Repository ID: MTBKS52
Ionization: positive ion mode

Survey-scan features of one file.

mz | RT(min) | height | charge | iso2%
406.338 | 16.99 | 1.2e2 | - | -
226.188 | 16.99 | 4.8e1 | - | -
339.347 | 17.00 | 1.5e3 | - | -
321.324 | 17.00 | 2.5e2 | 1 | -
228.203 | 17.00 | 1.8e2 | - | -
266.183 | 17.00 | 1.5e2 | 1 | -
284.192 | 17.00 | 5.1e1 | - | -
360.338 | 17.00 | 5.0e1 | - | -
608.627 | 17.00 | 4.8e1 | - | -
251.190 | 17.00 | 4.8e1 | - | -
604.584 | 17.04 | 4.8e1 | - | -
564.555 | 17.06 | 6.3e1 | - | -
550.544 | 17.06 | 4.8e1 | - | -
648.644 | 17.06 | 5.3e1 | - | -
634.635 | 17.07 | 5.9e1 | - | -
621.620 | 17.07 | 4.9e1 | - | -
582.608 | 17.07 | 4.6e1 | - | -
650.660 | 17.07 | 4.5e1 | - | -
538.542 | 17.08 | 5.0e1 | - | -
614.555 | 17.08 | 4.6e1 | - | -
674.664 | 17.09 | 4.8e1 | - | -
660.643 | 17.09 | 4.4e1 | - | -
622.630 | 17.10 | 6.3e1 | - | -
646.630 | 17.10 | 4.8e1 | - | -
708.527 | 17.11 | 1.1e2 | - | -
763.529 | 17.11 | 1.1e2 | - | -
750.535 | 17.12 | 2.7e2 | 1 | -
764.547 | 17.12 | 1.7e2 | 1 | -
685.458 | 17.12 | 1.3e2 | 1 | -
663.467 | 17.12 | 1.1e2 | 1 | -
742.510 | 17.12 | 8.6e1 | - | -
765.565 | 17.12 | 7.4e1 | 1 | -
620.623 | 17.12 | 6.9e1 | - | -
694.527 | 17.12 | 6.1e1 | - | -
619.600 | 17.12 | 5.4e1 | - | -
743.523 | 17.12 | 5.0e1 | - | -
685.449 | 17.12 | 1.4e2 | 1 | -
620.614 | 17.12 | 7.5e1 | - | -
664.666 | 17.12 | 5.5e1 | - | -
552.564 | 17.13 | 5.7e1 | - | -
632.625 | 17.13 | 5.5e1 | - | -
648.654 | 17.14 | 6.5e1 | 1 | -
610.626 | 17.14 | 6.2e1 | - | -
596.615 | 17.14 | 5.5e1 | - | -
608.623 | 17.15 | 7.6e1 | - | -
593.595 | 17.15 | 4.7e1 | - | -
634.630 | 17.16 | 7.0e1 | - | -
578.576 | 17.16 | 6.6e1 | - | -
662.665 | 17.16 | 5.6e1 | - | -
660.651 | 17.16 | 4.9e1 | - | -
672.650 | 17.16 | 4.8e1 | - | -
579.568 | 17.17 | 4.5e1 | - | -
618.603 | 17.17 | 6.7e1 | - | -
630.597 | 17.17 | 5.9e1 | - | -
607.603 | 17.17 | 5.0e1 | - | -
562.547 | 17.17 | 4.7e1 | - | -
652.682 | 17.19 | 5.0e1 | - | -
566.570 | 17.20 | 6.9e1 | - | -
632.605 | 17.20 | 5.4e1 | - | -
554.575 | 17.20 | 5.2e1 | - | -
592.591 | 17.21 | 6.7e1 | - | -
582.599 | 17.22 | 5.6e1 | - | -
605.587 | 17.22 | 5.1e1 | - | -
580.593 | 17.23 | 8.2e1 | - | -
590.571 | 17.23 | 6.1e1 | - | -
616.588 | 17.23 | 4.6e1 | - | -
538.537 | 17.23 | 4.6e1 | - | -
594.602 | 17.24 | 8.0e1 | 1 | -
650.667 | 17.24 | 6.4e1 | - | -
595.594 | 17.24 | 5.2e1 | - | -
604.589 | 17.25 | 6.5e1 | - | -
678.679 | 17.25 | 5.6e1 | - | -
662.659 | 17.25 | 5.1e1 | - | -
648.639 | 17.26 | 6.9e1 | - | -
636.651 | 17.26 | 6.9e1 | - | -
624.644 | 17.26 | 5.7e1 | - | -
182.199 | 17.26 | 5.4e1 | - | -
632.623 | 17.26 | 5.4e1 | - | -
603.565 | 17.27 | 4.5e1 | - | -
636.635 | 17.28 | 6.8e1 | - | -
552.554 | 17.28 | 5.8e1 | - | -
633.623 | 17.28 | 4.8e1 | - | -
692.687 | 17.28 | 4.5e1 | - | -
580.582 | 17.29 | 6.0e1 | - | -
610.634 | 17.29 | 6.0e1 | - | -
576.555 | 17.31 | 5.7e1 | - | -
562.534 | 17.31 | 4.7e1 | - | -
540.559 | 17.32 | 5.3e1 | - | -
596.615 | 17.33 | 6.2e1 | - | -
618.611 | 17.33 | 5.4e1 | - | -
593.578 | 17.33 | 5.2e1 | - | -
610.626 | 17.34 | 5.4e1 | - | -
622.634 | 17.34 | 7.6e1 | - | -
554.576 | 17.35 | 4.5e1 | - | -
552.550 | 17.36 | 6.1e1 | - | -
660.652 | 17.36 | 5.3e1 | - | -
664.674 | 17.36 | 4.4e1 | 1 | -
650.659 | 17.37 | 4.9e1 | - | -
593.585 | 17.37 | 4.5e1 | - | -
580.591 | 17.38 | 6.3e1 | - | -
550.542 | 17.38 | 5.2e1 | - | -
604.583 | 17.39 | 6.2e1 | - | -
618.601 | 17.39 | 5.9e1 | - | -
595.602 | 17.39 | 4.4e1 | - | -
634.631 | 17.39 | 6.9e1 | - | -
632.615 | 17.41 | 6.1e1 | - | -
676.683 | 17.41 | 4.7e1 | - | -
662.662 | 17.43 | 5.8e1 | - | -
536.530 | 17.44 | 5.0e1 | - | -
644.634 | 17.44 | 4.4e1 | - | -
596.613 | 17.45 | 7.3e1 | - | -
538.547 | 17.45 | 5.2e1 | - | -
338.355 | 17.46 | 8.0e1 | - | -
688.683 | 17.46 | 4.7e1 | - | -
568.582 | 17.47 | 5.8e1 | - | -
578.568 | 17.49 | 6.5e1 | - | -
552.555 | 17.50 | 5.7e1 | - | -
590.571 | 17.50 | 5.5e1 | - | -
610.638 | 17.51 | 6.7e1 | - | -
634.626 | 17.53 | 5.1e1 | - | -
568.594 | 17.53 | 5.0e1 | - | -
591.570 | 17.53 | 4.5e1 | - | -
554.582 | 17.53 | 4.4e1 | 1 | -
646.634 | 17.54 | 6.3e1 | - | -
538.548 | 17.54 | 5.5e1 | 1 | -
616.586 | 17.54 | 4.7e1 | - | -
608.620 | 17.55 | 7.1e1 | - | -
609.617 | 17.55 | 4.6e1 | - | -
676.668 | 17.56 | 4.7e1 | - | -
338.350 | 17.57 | 7.3e1 | - | -
552.560 | 17.57 | 5.2e1 | - | -
592.590 | 17.58 | 5.9e1 | - | -
604.578 | 17.58 | 5.3e1 | - | -
182.198 | 17.58 | 4.6e1 | - | -
171.191 | 17.59 | 1.5e2 | - | -
100.116 | 17.59 | 7.2e1 | - | -
102.132 | 17.60 | 8.8e1 | 1 | -
105.959 | 17.61 | 4.8e1 | - | -
606.600 | 17.63 | 7.2e1 | - | -
596.614 | 17.64 | 5.1e1 | - | -
430.926 | 17.65 | 1.3e2 | - | -
702.877 | 17.65 | 4.6e1 | - | -
226.960 | 17.66 | 1.9e2 | - | -
566.575 | 17.66 | 6.2e1 | - | -
498.913 | 17.66 | 5.9e1 | - | -
662.657 | 17.66 | 5.7e1 | - | -
678.670 | 17.66 | 4.5e1 | - | -
362.939 | 17.67 | 7.6e1 | - | -
622.623 | 17.67 | 6.4e1 | - | -
498.921 | 17.67 | 5.3e1 | - | -
644.608 | 17.67 | 4.6e1 | - | -
636.649 | 17.67 | 7.4e1 | - | -
594.600 | 17.67 | 7.0e1 | - | -
580.583 | 17.67 | 6.7e1 | - | -
634.896 | 17.67 | 5.3e1 | - | -
620.611 | 17.68 | 6.6e1 | - | -
674.666 | 17.68 | 5.0e1 | - | -
265.971 | 17.69 | 9.6e1 | - | -
630.604 | 17.69 | 4.7e1 | - | -
602.572 | 17.69 | 4.5e1 | - | -
564.557 | 17.70 | 6.1e1 | - | -
619.598 | 17.70 | 5.5e1 | - | -
604.582 | 17.71 | 5.4e1 | - | -
578.577 | 17.72 | 6.5e1 | - | -
362.933 | 17.72 | 5.3e1 | - | -
676.680 | 17.72 | 4.8e1 | - | -
565.558 | 17.72 | 4.8e1 | - | -
634.631 | 17.72 | 6.5e1 | - | -
580.598 | 17.72 | 6.3e1 | - | -
538.537 | 17.72 | 4.8e1 | - | -
664.687 | 17.73 | 5.9e1 | - | -
647.627 | 17.73 | 5.0e1 | - | -
592.591 | 17.74 | 6.3e1 | - | -
576.555 | 17.74 | 6.2e1 | - | -
540.555 | 17.74 | 4.8e1 | - | -
635.637 | 17.74 | 4.6e1 | - | -
633.615 | 17.74 | 4.4e1 | - | -
604.589 | 17.75 | 6.2e1 | - | -
632.622 | 17.75 | 6.0e1 | - | -
618.602 | 17.75 | 5.8e1 | - | -
582.593 | 17.76 | 4.9e1 | - | -
554.572 | 17.76 | 4.9e1 | - | -
562.537 | 17.76 | 4.8e1 | - | -
617.573 | 17.76 | 4.5e1 | - | -
593.585 | 17.77 | 7.1e1 | - | -
622.631 | 17.77 | 6.9e1 | - | -
564.551 | 17.77 | 6.3e1 | - | -
636.645 | 17.77 | 6.2e1 | - | -
607.601 | 17.77 | 5.7e1 | - | -
662.670 | 17.77 | 5.4e1 | - | -
552.557 | 17.77 | 5.9e1 | - | -
648.648 | 17.77 | 5.6e1 | 1 | -
550.541 | 17.77 | 5.2e1 | - | -
538.546 | 17.77 | 4.6e1 | - | -
609.621 | 17.78 | 6.0e1 | - | -
568.591 | 17.78 | 5.2e1 | - | -
144.987 | 17.80 | 4.4e2 | - | -
146.986 | 17.80 | 2.6e2 | - | -
103.961 | 17.80 | 1.4e2 | - | -
650.673 | 17.80 | 6.0e1 | - | -
